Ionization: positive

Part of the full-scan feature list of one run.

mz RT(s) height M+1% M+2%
106.906 912 1.9e1 - -
108.514 912 1.7e1 - -
746.528 912 1.0e1 - -
109.513 912 9.1e0 - -
100.283 912 6.1e0 - -
144.979 913 2.3e1 - -
156.990 913 1.7e1 - -
159.964 913 6.4e0 - -
149.023 914 1.8e1 - -
716.557 914 1.5e1 - -
146.980 914 1.5e1 - -
247.878 914 1.3e1 - -
659.503 914 1.3e1 - -
715.189 915 2.2e1 - -
383.207 915 1.5e1 - -
402.818 915 1.2e1 - -
240.885 915 8.1e0 - -
154.964 915 7.1e0 - -
111.519 916 2.7e1 - -
313.902 916 1.6e1 - -
112.513 916 1.3e1 - -
498.394 916 1.2e1 - -
199.181 916 1.0e1 - -
102.091 917 2.3e1 - -
536.169 917 2.0e1 - -
144.985 917 1.8e1 - -
128.034 917 7.1e0 - -
186.977 918 2.8e1 - -
702.530 918 2.2e1 - -
716.205 918 1.4e1 - -
482.827 918 1.4e1 - -
377.323 918 9.1e0 - -
106.517 918 5.1e0 - -
172.983 919 2.0e1 - -
439.378 919 6.1e0 - -
584.470 920 2.0e1 - -
302.897 920 1.6e1 - -
440.350 920 1.6e1 - -
283.260 920 1.6e1 - -
112.967 920 1.5e1 - -
156.987 920 1.4e1 - -
571.447 920 1.3e1 - -
105.955 920 8.1e0 - -
124.964 921 1.7e1 - -
352.311 921 1.2e1 - -
643.512 921 6.1e0 - -
484.381 922 2.1e1 - -
171.150 922 1.6e1 - -
158.970 922 1.5e1 - -
100.360 922 1.3e1 - -
527.435 922 1.3e1 - -
256.901 922 1.1e1 - -
615.471 922 1.0e1 - -
445.124 922 7.1e0 - -
687.211 922 6.5e0 - -
135.971 923 3.1e1 - -
482.405 923 2.9e1 - -
111.965 923 7.1e0 - -
153.127 924 1.8e1 - -
108.906 924 1.7e1 - -
183.961 924 1.2e1 - -
286.902 924 1.1e1 - -
112.970 924 1.0e1 - -
572.452 924 7.1e0 - -
927.251 925 2.5e1 - -
424.363 925 1.4e1 - -
498.404 925 1.1e1 - -
100.182 925 6.1e0 - -
102.085 926 2.2e1 - -
100.232 926 9.1e0 - -
487.358 926 6.1e0 - -
136.020 927 1.5e1 - -
571.462 927 1.4e1 - -
408.366 927 1.3e1 - -
334.307 927 1.3e1 - -
715.198 928 3.1e1 52 -
401.292 928 6.1e0 - -
101.229 928 6.1e0 - -
100.079 930 1.6e1 - -
392.276 930 1.5e1 - -
391.280 931 2.9e1 - -
111.518 931 2.5e1 - -
236.166 931 1.7e1 - -
137.965 931 1.1e1 - -
619.433 931 1.1e1 - -
207.163 931 7.1e0 - -
113.105 931 6.1e0 - -
102.093 932 2.4e1 - -
672.533 932 9.1e0 - -
571.452 933 1.5e1 - -
257.259 933 1.2e1 - -
136.064 933 5.1e0 - -
702.530 934 2.1e1 - -
746.568 934 1.1e1 - -
244.884 935 1.8e1 - -
380.332 935 1.0e1 - -
172.987 936 1.8e1 - -
482.820 936 1.8e1 - -
177.055 936 9.1e0 - -
611.174 936 8.1e0 - -
335.274 937 1.4e1 - -
419.303 937 7.1e0 - -
927.228 938 2.2e1 - -
284.911 938 2.1e1 - -
440.358 938 1.7e1 - -
100.960 938 1.4e1 - -
401.277 938 1.3e1 - -
487.375 938 1.3e1 - -
223.986 939 1.6e1 - -
386.346 939 1.6e1 - -
537.152 939 1.1e1 - -
199.177 939 9.1e0 - -
270.271 940 1.1e1 - -
496.413 940 9.1e0 - -
124.090 940 7.8e0 - -
103.957 941 2.0e1 - -
410.338 941 1.3e1 - -
247.877 941 1.1e1 - -
791.223 941 1.1e1 - -
703.534 941 1.0e1 - -
136.024 941 8.2e0 - -
241.889 942 1.1e1 - -
128.032 942 7.0e0 - -
133.929 942 5.4e0 - -
536.165 943 3.1e1 - -
186.977 943 1.6e1 - -
586.178 943 1.1e1 - -
226.164 943 6.1e0 - -
101.963 944 2.1e1 - -
122.078 944 5.1e0 - -
352.309 945 1.4e1 - -
396.330 945 1.4e1 - -
616.484 945 7.1e0 - -
672.515 945 6.1e0 - -
542.408 945 5.1e0 - -
927.244 946 2.5e1 44 -
427.370 946 2.0e1 - -
427.365 947 1.9e1 - -
223.989 947 1.5e1 - -
610.182 947 1.3e1 - -
443.327 947 1.2e1 - -
102.125 947 1.1e1 - -
408.353 947 6.4e0 - -
302.893 948 9.1e0 - -
282.275 949 2.6e1 - -
106.906 949 2.5e1 - -
284.910 949 1.9e1 - -
236.166 949 1.5e1 - -
322.289 949 6.9e0 - -
142.092 949 6.1e0 - -
482.403 950 2.8e1 - -
394.345 950 1.0e1 - -
405.918 951 1.0e1 - -
199.177 951 9.1e0 - -
354.285 951 6.1e0 - -
244.886 952 1.4e1 - -
483.397 952 1.4e1 - -
483.826 952 1.1e1 - -
674.451 952 1.0e1 - -
523.846 952 7.0e0 - -
527.428 953 1.5e1 - -
415.295 953 8.4e0 - -
281.051 953 8.1e0 - -
421.356 953 6.8e0 - -
108.512 953 6.1e0 - -
335.274 954 1.6e1 - -
279.158 954 1.2e1 - -
610.173 954 1.2e1 - -
282.215 954 1.0e1 - -
453.777 954 7.1e0 - -
457.328 954 6.1e0 - -
114.956 954 5.1e0 - -
117.958 955 2.2e1 - -
141.957 955 1.6e1 - -
142.993 955 8.1e0 - -
102.508 955 5.8e0 - -
249.176 955 4.5e0 - -
113.962 956 1.1e1 - -
444.321 956 4.1e0 - -
184.983 957 2.6e1 - -
144.982 957 2.4e1 - -
482.817 957 1.4e1 - -
133.931 957 6.1e0 - -
108.906 958 2.1e1 - -
102.070 958 1.7e1 - -
186.981 958 1.4e1 - -
684.195 958 1.0e1 70 -
171.149 959 1.9e1 - -
146.982 959 1.0e1 - -
101.963 960 1.8e1 - -
103.959 960 1.7e1 - -
270.275 960 1.5e1 - -
611.180 960 1.0e1 - -
401.272 960 9.1e0 - -
575.410 960 5.1e0 - -
619.420 961 7.1e0 - -
482.397 962 2.1e1 - -
146.978 962 1.5e1 - -
396.330 962 1.4e1 - -
380.337 962 9.2e0 - -
269.205 962 4.1e0 - -
182.958 963 2.5e1 - -
438.372 963 1.8e1 - -
291.249 963 1.4e1 - -
536.166 964 3.1e1 - -
199.176 964 1.1e1 - -
443.337 964 9.1e0 - -
128.028 964 5.1e0 - -
140.989 965 2.0e1 - -
282.218 965 1.0e1 - -
523.844 965 7.1e0 - -
102.093 966 2.6e1 - -
686.198 966 9.1e0 - -
333.297 966 7.1e0 - -
529.401 966 5.1e0 - -
537.165 967 2.0e1 - -
440.349 967 1.7e1 - -
103.086 967 1.0e1 - -
528.410 967 1.0e1 - -
241.890 967 9.1e0 - -
540.454 967 6.1e0 - -
158.146 967 4.1e0 - -
136.021 968 1.7e1 - -
281.244 968 1.0e1 - -
114.960 968 4.3e0 - -
282.278 969 2.4e1 - -
256.258 969 1.8e1 - -
141.963 969 1.0e1 - -
702.538 970 7.2e0 - -
244.885 970 7.1e0 - -
570.453 971 2.0e1 - -
101.966 971 1.3e1 - -
484.400 972 1.9e1 - -
103.960 972 1.7e1 - -
111.092 972 3.0e0 - -
171.146 973 2.0e1 - -
108.081 973 5.1e0 - -
214.257 973 4.1e0 - -
408.922 974 1.1e1 - -
272.269 974 1.0e1 - -
100.075 974 9.7e0 - -
124.088 974 6.1e0 - -
350.253 974 6.1e0 - -
716.197 975 4.1e0 - -
186.149 975 2.0e0 - -
396.327 976 1.3e1 - -
142.990 976 5.1e0 - -
113.963 976 5.1e0 - -
111.520 976 3.0e0 - -
112.110 976 2.1e0 - -
103.957 977 2.5e1 - -
100.009 977 1.5e1 - -
377.319 977 8.1e0 - -
172.983 977 7.5e0 - -
177.051 977 4.1e0 - -
170.095 978 2.4e1 - -
629.191 978 2.3e1 - -
106.908 978 1.8e1 - -
284.917 978 1.1e1 - -
114.091 978 5.1e0 - -
142.098 980 2.3e1 - -
526.430 980 1.4e1 - -
366.317 980 8.1e0 - -
128.031 980 7.1e0 - -
118.036 980 2.0e0 - -
144.981 981 2.7e1 - -
697.440 981 8.1e0 - -
244.890 981 7.1e0 - -
483.402 981 6.1e0 - -
445.317 981 4.2e0 - -
100.009 982 1.5e1 - -
145.952 982 1.4e1 - -
339.347 982 1.1e1 - -
251.189 982 7.1e0 - -
100.953 982 5.1e0 - -
120.056 982 5.1e0 - -
171.150 983 2.0e1 - -
610.188 983 9.1e0 - -
175.143 983 5.0e0 - -
182.965 984 1.6e1 - -
195.118 984 6.1e0 - -
101.012 984 6.1e0 - -
106.904 985 1.6e1 - -
149.026 985 1.2e1 - -
352.305 985 9.1e0 - -
286.907 985 4.1e0 - -
167.033 985 2.0e0 - -
453.779 986 8.1e0 - -
611.148 986 2.0e0 - -
199.179 987 1.0e1 - -
427.373 987 7.2e0 - -
538.152 987 7.1e0 - -
145.958 988 1.3e1 - -
105.955 988 1.2e1 - -
112.012 988 9.1e0 - -
187.129 988 8.1e0 - -
124.092 988 7.1e0 - -
114.095 990 5.1e0 - -
182.191 991 5.1e0 - -
101.503 992 8.1e0 - -
537.177 992 5.1e0 - -
146.982 993 1.9e1 - -
108.515 993 5.1e0 - -
271.275 994 1.0e1 - -
339.336 994 7.1e0 - -
656.532 995 5.1e0 - -
186.983 995 4.1e0 - -
112.017 996 1.0e1 - -
142.991 997 7.1e0 - -
139.985 997 7.1e0 - -
526.439 999 9.1e0 - -
571.473 999 3.0e0 - -
100.504 1000 1.7e1 - -
112.014 1000 6.1e0 - -
142.098 1001 2.2e1 - -
102.071 1001 2.1e1 - -
245.885 1001 9.8e0 - -
144.983 1002 2.3e1 - -
103.088 1002 7.2e0 - -
141.978 1002 3.0e0 - -
149.934 1003 2.4e1 - -
149.023 1003 1.4e1 - -
182.183 1003 4.1e0 - -
440.352 1004 4.1e0 - -
108.081 1005 4.1e0 - -
120.058 1006 3.0e0 - -
100.508 1007 1.0e1 - -
146.984 1008 1.3e1 - -
234.965 1008 6.1e0 - -
228.186 1008 3.0e0 - -
142.094 1009 1.6e1 - -
482.385 1010 4.1e0 - -
108.081 1010 4.1e0 - -
170.095 1011 1.2e1 - -
171.145 1012 1.2e1 - -
143.957 1014 6.1e0 - -
117.062 1014 3.0e0 - -
484.387 1015 6.1e0 - -
120.054 1019 5.1e0 - -
145.954 1019 3.0e0 - -
146.981 1022 1.2e1 - -
112.016 1022 6.1e0 - -
111.015 1022 5.1e0 - -
144.986 1023 2.9e1 - -
340.345 1023 1.4e1 - -
209.156 1023 9.1e0 - -
229.195 1024 3.0e1 - -
103.955 1024 2.5e1 - -
102.071 1024 1.4e1 - -
108.906 1026 1.4e1 - -
144.981 1027 3.0e1 - -
105.954 1027 1.0e1 - -
122.097 1027 2.0e0 - -
142.095 1028 1.2e1 - -
236.964 1029 1.1e1 - -
124.085 1029 6.1e0 - -
193.158 1029 4.1e0 - -
136.024 1029 3.0e0 - -
106.906 1031 1.3e1 - -
234.965 1032 1.1e1 - -
111.018 1032 5.1e0 - -
116.109 1032 2.0e0 - -
108.076 1033 4.1e0 - -
236.959 1037 1.6e1 - -
440.353 1038 3.0e0 - -
103.085 1039 6.1e0 - -
129.068 1041 2.0e0 - -
151.092 1042 3.0e0 - -
146.981 1043 1.2e1 - -
108.902 1044 1.1e1 - -
105.956 1050 1.3e1 - -
106.905 1050 1.1e1 - -
100.508 1050 6.1e0 - -
234.960 1051 2.3e1 - -
188.958 1051 6.1e0 - -
136.020 1051 2.0e0 - -
764.499 1051 2.0e0 - -
146.978 1052 1.4e1 - -
243.890 1052 4.1e0 - -
149.933 1053 3.0e1 - -
105.953 1055 7.1e0 - -
112.085 1056 2.3e1 - -
182.185 1056 7.1e0 - -
111.092 1057 6.5e0 - -
170.099 1058 8.1e0 - -
190.964 1058 5.1e0 - -
684.204 1059 1.9e1 - -
108.081 1059 1.5e1 - -
124.086 1059 1.2e1 - -
115.084 1059 3.0e0 - -
391.273 1060 7.1e0 - -
619.435 1061 7.1e0 - -
401.283 1062 2.2e1 - -
362.923 1063 2.9e1 - -
236.959 1064 2.7e1 - -
487.345 1064 1.1e1 - -
446.885 1065 2.8e1 - -
666.814 1065 1.4e1 - -
174.936 1066 1.8e1 - -
158.155 1067 6.3e0 - -
